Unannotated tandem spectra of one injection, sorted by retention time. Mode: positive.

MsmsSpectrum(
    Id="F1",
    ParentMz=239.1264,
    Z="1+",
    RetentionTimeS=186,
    x=[89.059, 107.085, 109.101, 123.080, 133.086, 133.100, 137.059, 137.096, 139.075, 151.075, 151.111, 153.091, 161.096, 163.075, 165.090, 175.111, 179.070, 179.106, 181.085, 193.122, 197.117, 203.106, 207.101, 221.096, 221.117, 221.151, 224.083, 239.123],
    RelativeIntensity=[37, 9, 8, 7, 23, 9, 7, 15, 10, 7, 11, 12, 13, 9, 14, 11, 9, 50, 9, 24, 19, 17, 9, 9, 42, 19, 7, 100]
)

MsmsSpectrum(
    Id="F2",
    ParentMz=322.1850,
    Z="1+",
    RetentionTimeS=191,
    x=[114.091, 115.075, 157.049, 203.091, 209.164, 226.191, 304.158, 304.194],
    RelativeIntensity=[5, 6, 100, 19, 24, 4, 5, 3]
)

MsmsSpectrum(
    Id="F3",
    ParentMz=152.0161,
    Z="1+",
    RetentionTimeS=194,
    x=[107.960, 110.060, 124.022, 124.076, 134.060, 152.016],
    RelativeIntensity=[2, 1, 1, 1, 1, 100]
)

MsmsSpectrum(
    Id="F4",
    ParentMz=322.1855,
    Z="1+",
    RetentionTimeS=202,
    x=[114.092, 115.076, 157.049, 203.091, 209.164, 226.192, 304.122, 304.159],
    RelativeIntensity=[5, 3, 100, 17, 43, 5, 4, 7]
)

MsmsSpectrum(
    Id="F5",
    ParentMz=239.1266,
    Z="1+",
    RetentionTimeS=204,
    x=[89.059, 107.085, 109.064, 125.095, 133.086, 133.101, 135.116, 137.096, 139.075, 151.111, 153.091, 161.096, 165.090, 175.112, 179.069, 179.106, 179.143, 181.086, 193.086, 193.122, 197.116, 203.106, 207.101, 211.110, 221.096, 221.116, 221.152, 224.082],
    RelativeIntensity=[75, 16, 18, 20, 50, 25, 17, 35, 20, 22, 26, 38, 30, 29, 17, 100, 16, 24, 26, 63, 31, 29, 17, 17, 26, 100, 39, 16]
)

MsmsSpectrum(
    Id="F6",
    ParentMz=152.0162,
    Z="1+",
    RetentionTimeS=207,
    x=[107.960, 110.060, 124.076, 134.060, 152.016],
    RelativeIntensity=[2, 1, 1, 1, 100]
)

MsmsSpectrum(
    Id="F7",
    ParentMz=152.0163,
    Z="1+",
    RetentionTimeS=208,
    x=[107.960, 110.060, 124.075, 134.060, 152.016],
    RelativeIntensity=[2, 2, 1, 1, 100]
)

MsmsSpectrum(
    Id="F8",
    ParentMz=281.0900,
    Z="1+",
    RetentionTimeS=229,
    x=[108.044, 124.087, 125.090, 156.011, 157.015, 158.007, 176.017, 204.043, 205.047, 206.038, 213.113, 281.086],
    RelativeIntensity=[6, 40, 5, 2, 4, 32, 6, 5, 9, 70, 4, 100]
)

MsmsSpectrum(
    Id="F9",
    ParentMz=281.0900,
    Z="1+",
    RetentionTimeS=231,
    x=[108.044, 124.087, 125.090, 157.015, 158.007, 176.017, 204.044, 205.047, 206.039, 213.113, 281.087],
    RelativeIntensity=[5, 40, 3, 4, 32, 3, 5, 7, 70, 5, 100]
)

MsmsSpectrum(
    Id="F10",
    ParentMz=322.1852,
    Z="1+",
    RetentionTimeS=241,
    x=[115.075, 124.087, 157.049, 185.043, 198.022, 199.024, 203.091, 204.044, 209.165, 226.192, 235.041, 256.127, 304.159],
    RelativeIntensity=[5, 6, 100, 4, 7, 5, 19, 14, 31, 8, 4, 9, 6]
)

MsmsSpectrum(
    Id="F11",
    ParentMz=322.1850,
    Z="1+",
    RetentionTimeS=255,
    x=[114.090, 115.076, 157.049, 203.091, 209.164, 226.192, 276.167, 304.161],
    RelativeIntensity=[10, 4, 100, 21, 37, 9, 5, 6]
)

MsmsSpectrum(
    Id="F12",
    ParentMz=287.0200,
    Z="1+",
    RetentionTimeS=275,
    x=[108.044, 156.011, 157.015, 158.007, 287.018],
    RelativeIntensity=[13, 100, 6, 11, 9]
)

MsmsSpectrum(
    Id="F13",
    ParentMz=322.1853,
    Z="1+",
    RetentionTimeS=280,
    x=[115.075, 157.049, 203.091, 209.164, 226.191, 286.148, 304.160],
    RelativeIntensity=[4, 100, 12, 40, 5, 4, 4]
)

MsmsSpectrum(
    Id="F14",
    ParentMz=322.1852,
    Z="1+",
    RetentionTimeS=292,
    x=[114.091, 115.075, 157.049, 168.844, 170.218, 181.963, 203.090, 209.164, 226.192, 304.158],
    RelativeIntensity=[7, 6, 100, 3, 3, 3, 14, 30, 5, 8]
)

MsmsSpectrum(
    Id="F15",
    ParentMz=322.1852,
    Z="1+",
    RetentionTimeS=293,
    x=[114.091, 115.075, 157.049, 203.091, 209.164, 213.076],
    RelativeIntensity=[7, 6, 100, 19, 31, 4]
)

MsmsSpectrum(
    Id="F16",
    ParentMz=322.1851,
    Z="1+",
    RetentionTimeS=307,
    x=[61.912, 83.110, 86.884, 114.091, 123.079, 136.021, 157.049, 165.196, 203.092, 209.164, 226.192, 243.240, 262.151, 292.152, 304.158],
    RelativeIntensity=[7, 6, 7, 14, 7, 7, 100, 7, 13, 99, 15, 7, 8, 8, 21]
)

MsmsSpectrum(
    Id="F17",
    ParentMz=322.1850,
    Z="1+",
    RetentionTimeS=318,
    x=[69.887, 97.065, 114.091, 115.075, 128.839, 157.049, 196.138, 203.090, 206.087, 209.165, 214.800, 216.147, 226.190, 253.947, 275.890, 304.157, 304.190, 305.139],
    RelativeIntensity=[3, 6, 6, 9, 4, 100, 4, 16, 3, 46, 3, 4, 8, 4, 4, 9, 4, 4]
)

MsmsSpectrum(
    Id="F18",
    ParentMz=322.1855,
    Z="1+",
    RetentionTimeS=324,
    x=[114.091, 115.076, 157.049, 203.090, 209.164, 226.192, 258.869, 304.122, 304.157, 304.192],
    RelativeIntensity=[5, 8, 100, 18, 38, 5, 4, 3, 7, 3]
)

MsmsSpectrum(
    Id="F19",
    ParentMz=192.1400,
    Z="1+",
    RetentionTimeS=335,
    x=[100.075, 119.049, 164.106, 174.054, 192.138],
    RelativeIntensity=[3, 54, 2, 3, 100]
)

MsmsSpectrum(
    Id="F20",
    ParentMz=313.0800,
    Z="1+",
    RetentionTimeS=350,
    x=[108.044, 155.069, 156.011, 156.077, 157.015, 157.081, 158.007, 158.082, 220.017, 245.103, 247.108, 313.078],
    RelativeIntensity=[5, 3, 6, 39, 5, 4, 35, 4, 7, 15, 4, 100]
)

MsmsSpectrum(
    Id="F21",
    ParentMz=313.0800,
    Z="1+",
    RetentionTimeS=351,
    x=[108.044, 155.069, 156.011, 156.077, 157.015, 157.081, 158.007, 158.082, 220.018, 245.103, 247.108, 313.077],
    RelativeIntensity=[6, 3, 6, 40, 4, 4, 38, 3, 8, 16, 4, 100]
)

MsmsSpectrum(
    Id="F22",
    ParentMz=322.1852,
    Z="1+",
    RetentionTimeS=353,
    x=[114.091, 115.075, 157.049, 203.091, 209.164, 226.191, 258.159, 304.161],
    RelativeIntensity=[7, 6, 100, 17, 48, 8, 4, 4]
)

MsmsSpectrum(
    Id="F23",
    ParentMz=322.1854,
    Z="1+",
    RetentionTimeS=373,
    x=[61.925, 74.955, 83.104, 101.878, 114.091, 115.075, 132.927, 134.864, 156.838, 157.049, 163.125, 179.919, 196.013, 203.090, 209.164, 226.191, 240.830, 276.165, 278.154, 284.095, 304.124, 304.158],
    RelativeIntensity=[5, 6, 6, 6, 16, 10, 5, 5, 5, 88, 9, 6, 6, 9, 100, 16, 6, 6, 5, 6, 6, 8]
)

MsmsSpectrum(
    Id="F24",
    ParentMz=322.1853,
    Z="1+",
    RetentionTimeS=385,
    x=[53.897, 61.075, 62.082, 114.092, 115.075, 139.046, 139.975, 157.049, 203.092, 209.165, 226.192, 228.875, 287.167, 304.164, 305.176],
    RelativeIntensity=[3, 4, 3, 8, 10, 4, 4, 100, 14, 54, 13, 7, 6, 4, 4]
)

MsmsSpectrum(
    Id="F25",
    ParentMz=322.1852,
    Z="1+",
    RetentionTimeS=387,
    x=[114.091, 114.122, 115.075, 122.868, 157.049, 160.842, 164.081, 203.091, 206.819, 209.164, 226.192, 276.122, 304.159, 304.191],
    RelativeIntensity=[8, 4, 9, 5, 100, 6, 4, 17, 4, 59, 9, 5, 7, 4]
)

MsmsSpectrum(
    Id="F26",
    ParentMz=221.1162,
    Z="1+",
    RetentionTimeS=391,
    x=[119.085, 133.101, 135.080, 137.059, 137.095, 147.080, 147.117, 151.112, 157.100, 159.116, 161.060, 161.096, 161.132, 163.038, 163.075, 163.111, 165.054, 165.091, 175.075, 175.111, 175.148, 179.106, 189.092, 193.122, 203.069, 203.106, 203.142, 221.115],
    RelativeIntensity=[3, 4, 3, 4, 4, 3, 4, 3, 3, 3, 3, 16, 6, 3, 5, 3, 19, 3, 3, 13, 3, 20, 3, 6, 7, 19, 8, 100]
)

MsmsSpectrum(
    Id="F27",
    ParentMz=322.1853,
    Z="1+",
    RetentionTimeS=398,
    x=[114.091, 115.075, 157.049, 161.917, 166.841, 176.814, 191.872, 203.092, 209.165, 214.261, 226.192, 268.239, 304.160, 304.227],
    RelativeIntensity=[10, 5, 100, 5, 4, 7, 5, 14, 62, 5, 13, 4, 7, 5]
)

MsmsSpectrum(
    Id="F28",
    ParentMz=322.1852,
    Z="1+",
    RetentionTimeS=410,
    x=[50.923, 55.086, 114.091, 115.075, 118.916, 157.049, 172.185, 203.071, 203.092, 209.164, 226.192, 276.166, 296.837, 302.319, 304.944],
    RelativeIntensity=[4, 4, 12, 6, 5, 100, 6, 6, 20, 64, 15, 5, 8, 6, 5]
)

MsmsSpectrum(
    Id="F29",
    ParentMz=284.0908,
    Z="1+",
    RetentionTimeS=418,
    x=[70.079, 89.060, 114.091, 122.072, 123.080, 126.114, 133.086, 202.918, 215.169, 239.149, 249.113, 284.091],
    RelativeIntensity=[3, 3, 5, 3, 3, 3, 3, 3, 3, 5, 3, 100]
)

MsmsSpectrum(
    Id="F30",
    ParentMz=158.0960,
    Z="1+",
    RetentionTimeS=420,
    x=[97.007, 102.091, 106.992, 125.002, 130.008, 130.021, 134.053, 148.018, 158.096],
    RelativeIntensity=[3, 1, 2, 15, 1, 1, 1, 1, 100]
)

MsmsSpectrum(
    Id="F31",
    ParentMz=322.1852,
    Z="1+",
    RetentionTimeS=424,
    x=[57.033, 114.091, 115.075, 157.049, 160.892, 196.166, 203.064, 203.091, 209.164, 226.192, 248.840, 256.181, 304.160],
    RelativeIntensity=[7, 7, 6, 100, 5, 7, 6, 19, 92, 15, 7, 6, 6]
)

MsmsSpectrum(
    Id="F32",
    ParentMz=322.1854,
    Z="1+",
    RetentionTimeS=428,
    x=[77.054, 79.959, 115.075, 138.861, 157.049, 168.915, 203.091, 209.164, 226.896, 231.208, 287.165, 287.837, 304.161, 313.781],
    RelativeIntensity=[4, 4, 17, 5, 100, 5, 19, 67, 6, 5, 6, 5, 6, 5]
)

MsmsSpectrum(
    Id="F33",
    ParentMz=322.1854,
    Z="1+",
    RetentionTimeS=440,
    x=[50.955, 53.941, 65.967, 71.992, 104.959, 114.091, 115.075, 129.918, 151.915, 157.049, 163.000, 193.881, 196.956, 203.091, 209.164, 226.190, 274.175, 304.158, 304.192],
    RelativeIntensity=[5, 5, 6, 5, 5, 17, 15, 6, 6, 100, 6, 5, 6, 18, 79, 9, 6, 15, 10]
)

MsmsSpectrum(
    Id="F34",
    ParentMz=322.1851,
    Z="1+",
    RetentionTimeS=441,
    x=[60.890, 79.871, 86.096, 87.922, 100.969, 114.091, 115.075, 116.030, 120.024, 157.049, 176.872, 185.782, 203.090, 209.164, 218.250, 226.191, 262.110, 304.159, 304.190, 305.178],
    RelativeIntensity=[6, 6, 5, 5, 5, 10, 13, 5, 6, 100, 5, 5, 22, 80, 7, 6, 9, 11, 8, 6]
)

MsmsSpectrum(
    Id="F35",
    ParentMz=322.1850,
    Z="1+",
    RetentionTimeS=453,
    x=[63.910, 74.995, 114.091, 115.075, 118.937, 126.864, 148.881, 157.049, 203.091, 209.164, 226.191, 253.946, 254.713, 304.159],
    RelativeIntensity=[5, 6, 12, 14, 7, 6, 6, 100, 11, 100, 11, 6, 6, 11]
)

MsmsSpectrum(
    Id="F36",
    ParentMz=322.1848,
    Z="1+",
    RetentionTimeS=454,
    x=[50.046, 52.003, 110.095, 114.091, 115.075, 157.049, 203.091, 209.164, 226.191, 241.097, 242.755, 243.738, 246.851, 277.319, 304.160, 309.149],
    RelativeIntensity=[5, 5, 7, 15, 10, 95, 20, 100, 15, 6, 7, 7, 6, 7, 11, 6]
)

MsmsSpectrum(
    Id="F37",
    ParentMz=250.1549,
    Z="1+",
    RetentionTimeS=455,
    x=[160.039, 205.097, 208.206, 226.922, 232.095, 232.135, 250.156],
    RelativeIntensity=[1, 28, 1, 2, 1, 1, 100]
)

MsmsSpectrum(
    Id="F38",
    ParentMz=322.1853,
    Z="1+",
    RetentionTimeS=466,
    x=[56.907, 114.091, 115.075, 157.049, 203.091, 209.164, 214.946, 226.190, 230.162, 254.238, 265.157, 276.168, 282.308, 287.129, 304.155, 313.002],
    RelativeIntensity=[7, 20, 18, 100, 21, 90, 7, 21, 9, 7, 7, 8, 8, 8, 14, 9]
)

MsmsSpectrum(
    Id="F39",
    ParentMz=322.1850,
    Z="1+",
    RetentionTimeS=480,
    x=[77.936, 98.943, 99.927, 114.091, 115.075, 157.049, 194.181, 194.225, 203.090, 209.165, 221.034, 226.191, 226.245, 279.116, 304.156, 304.190, 305.135],
    RelativeIntensity=[6, 7, 6, 11, 14, 98, 7, 7, 10, 100, 7, 20, 7, 8, 15, 8, 7]
)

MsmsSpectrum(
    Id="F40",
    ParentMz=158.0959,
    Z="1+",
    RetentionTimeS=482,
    x=[97.007, 102.091, 106.991, 125.002, 130.008, 130.021, 133.049, 134.052, 148.018, 158.096],
    RelativeIntensity=[2, 1, 1, 12, 1, 1, 1, 1, 2, 100]
)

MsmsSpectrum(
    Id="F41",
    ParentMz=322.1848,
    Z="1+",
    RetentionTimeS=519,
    x=[74.067, 80.948, 113.008, 114.091, 115.075, 130.918, 139.085, 146.138, 157.049, 164.148, 164.808, 203.090, 204.232, 209.165, 226.191, 279.347, 312.699, 317.317, 318.729],
    RelativeIntensity=[6, 8, 7, 21, 13, 7, 7, 7, 69, 8, 8, 15, 8, 100, 12, 7, 8, 8, 8]
)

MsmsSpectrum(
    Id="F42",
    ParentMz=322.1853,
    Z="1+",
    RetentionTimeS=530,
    x=[52.066, 64.927, 114.091, 115.075, 157.049, 164.918, 209.164, 226.190, 245.152, 250.230, 281.105, 285.080, 286.307, 304.160, 304.193, 307.210, 314.821],
    RelativeIntensity=[7, 9, 17, 17, 71, 8, 100, 10, 8, 8, 8, 9, 8, 11, 9, 8, 13]
)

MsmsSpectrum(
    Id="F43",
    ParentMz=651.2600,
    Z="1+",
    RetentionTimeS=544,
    x=[336.120, 337.123, 338.126],
    RelativeIntensity=[73, 100, 69]
)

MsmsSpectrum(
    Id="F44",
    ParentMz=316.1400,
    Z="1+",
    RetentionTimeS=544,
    x=[268.097, 269.099, 270.102, 286.107, 287.110, 288.113],
    RelativeIntensity=[4, 7, 35, 12, 19, 100]
)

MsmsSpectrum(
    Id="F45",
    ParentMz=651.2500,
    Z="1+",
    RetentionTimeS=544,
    x=[336.120, 337.123, 338.126],
    RelativeIntensity=[67, 100, 66]
)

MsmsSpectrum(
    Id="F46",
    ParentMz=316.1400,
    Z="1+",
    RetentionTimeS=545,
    x=[269.100, 270.102, 286.107, 287.110, 288.113],
    RelativeIntensity=[7, 33, 10, 19, 100]
)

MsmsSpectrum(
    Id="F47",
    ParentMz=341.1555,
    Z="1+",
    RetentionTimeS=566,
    x=[51.049, 76.953, 112.102, 173.945, 190.121, 193.050, 210.166, 217.268, 225.073, 228.178, 239.088, 243.138, 253.105, 267.120, 268.076, 285.094, 295.133, 322.128, 323.252, 341.156],
    RelativeIntensity=[1, 1, 1, 1, 1, 2, 1, 1, 4, 2, 1, 2, 2, 2, 2, 7, 1, 1, 18, 100]
)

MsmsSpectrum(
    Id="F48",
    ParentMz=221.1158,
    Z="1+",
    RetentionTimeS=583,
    x=[119.085, 123.080, 133.064, 133.101, 135.080, 137.059, 137.096, 147.080, 147.116, 149.023, 159.117, 161.059, 161.096, 161.132, 163.038, 165.055, 165.091, 175.074, 175.111, 175.147, 179.069, 179.106, 193.086, 193.122, 203.069, 203.106, 203.142, 221.114],
    RelativeIntensity=[4, 3, 4, 6, 4, 5, 5, 4, 5, 3, 3, 5, 19, 6, 6, 15, 5, 4, 15, 4, 4, 20, 4, 7, 9, 19, 9, 100]
)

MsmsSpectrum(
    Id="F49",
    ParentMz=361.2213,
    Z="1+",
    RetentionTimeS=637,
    x=[129.018, 142.167, 147.029, 157.013, 185.081, 310.708, 315.158, 343.154, 343.189],
    RelativeIntensity=[100, 4, 4, 9, 53, 4, 5, 4, 4]
)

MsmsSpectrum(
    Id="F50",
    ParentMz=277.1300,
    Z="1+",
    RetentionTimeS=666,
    x=[129.018, 133.049, 149.023, 157.049, 217.122, 231.136, 235.168, 259.133, 259.167],
    RelativeIntensity=[6, 7, 5, 100, 4, 4, 4, 6, 3]
)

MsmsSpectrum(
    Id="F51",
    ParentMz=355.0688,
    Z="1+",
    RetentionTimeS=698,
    x=[73.047, 91.057, 109.068, 114.073, 268.978, 285.009, 286.989, 303.020, 304.999, 339.037, 355.069],
    RelativeIntensity=[6, 100, 4, 22, 31, 72, 25, 47, 6, 3, 71]
)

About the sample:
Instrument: LTQ Orbitrap Elite
Run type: pooled QC
Project: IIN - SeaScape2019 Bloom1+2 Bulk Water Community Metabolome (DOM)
